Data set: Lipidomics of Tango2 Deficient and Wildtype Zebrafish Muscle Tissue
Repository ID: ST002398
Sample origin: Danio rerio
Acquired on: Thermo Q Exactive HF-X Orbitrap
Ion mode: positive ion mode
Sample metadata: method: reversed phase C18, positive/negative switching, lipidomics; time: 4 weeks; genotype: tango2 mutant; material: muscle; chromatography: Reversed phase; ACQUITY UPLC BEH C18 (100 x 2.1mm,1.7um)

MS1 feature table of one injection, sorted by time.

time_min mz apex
9.95 1586.1599 4.7e6
9.95 1005.8571 4.1e6
9.95 1672.1927 3.5e6
9.95 967.8705 3.4e6
9.95 1021.8307 2.6e6
9.95 947.8538 2.3e6
9.97 963.9065 2.2e7
9.97 665.5987 1.6e7
9.97 1522.2253 9.5e6
9.97 426.8095 7.7e6
9.97 936.7512 4.3e6
9.97 656.5265 4.2e6
9.97 1513.1209 3.5e6
9.97 1501.1328 2.8e6
10.00 764.5778 2.3e7
10.00 1548.1458 2.0e7
10.00 1538.1144 1.8e7
10.00 1522.1444 1.3e7
10.00 1636.1938 9.2e6
10.00 816.5906 7.8e6
10.00 721.4800 7.1e6
10.00 1574.1510 6.5e6
10.02 522.5977 2.3e7
10.02 1540.6287 5.8e6
10.02 602.5216 2.6e6
10.04 910.6317 1.4e7
10.04 589.4835 4.2e6
10.04 496.3403 4.1e6
10.04 606.5094 3.7e6
10.04 571.4723 2.6e6
10.04 311.2581 2.5e6
10.04 478.3291 1.9e6
10.06 887.5660 2.0e7
10.06 1478.1189 1.8e7
10.06 822.5423 1.1e7
10.06 904.5921 1.1e7
10.06 1498.0888 8.4e6
10.06 653.5498 6.5e6
10.06 909.5473 6.4e6
10.06 928.6436 4.7e6
10.06 1651.4493 3.5e6
10.06 520.3392 3.2e6
10.06 502.3296 2.8e6
10.08 1504.1340 2.1e7
10.08 1524.1098 1.1e7
10.08 1536.1055 5.6e6
10.08 1660.1926 5.5e6
10.08 887.6365 4.1e6
10.08 1577.4275 3.1e6
10.10 1512.1410 6.5e6
10.10 549.4878 5.2e6
10.10 1686.2094 5.2e6
10.10 1563.1237 5.0e6
10.10 1599.1673 4.3e6
10.10 762.5057 2.9e6
10.10 339.2895 2.3e6
10.13 520.5092 1.5e7
10.13 1584.1789 1.5e7
10.13 1614.1572 8.3e6
10.13 815.5737 8.0e6
10.13 1589.1585 6.8e6
10.13 1632.1928 5.6e6
10.13 690.5074 5.3e6
10.13 1548.1018 4.2e6
10.13 788.5219 3.7e6
10.13 451.8172 3.7e6
10.13 907.2611 3.6e6
10.13 925.6134 3.5e6
10.13 502.4989 3.3e6
10.13 890.6274 2.9e6
10.13 844.5810 2.7e6
10.15 1626.1870 1.3e7
10.15 730.5747 1.1e7
10.15 264.2687 1.1e7
10.15 700.5731 9.1e6
10.15 591.5826 7.6e6
10.15 1710.2090 7.2e6
10.15 597.4882 6.2e6
10.15 705.5614 3.6e6
10.15 1572.4296 3.4e6
10.15 1133.3171 2.5e6
10.15 268.2636 2.1e6
10.15 851.6376 1.9e6
10.17 846.5423 2.1e7
10.17 615.4990 1.9e7
10.17 632.5255 1.0e7
10.17 736.5305 6.6e6
10.17 335.2582 5.2e6
10.17 1503.4099 3.3e6
10.17 739.5714 2.9e6
10.17 287.1366 1.7e6
10.19 856.5833 2.1e7
10.19 936.6487 1.1e7
10.19 669.5454 1.0e7
10.19 736.5851 7.7e6
10.19 1558.1182 7.5e6
10.19 1549.1801 7.3e6
10.19 1668.1965 7.1e6
10.19 872.5570 5.8e6
10.19 844.6221 5.6e6
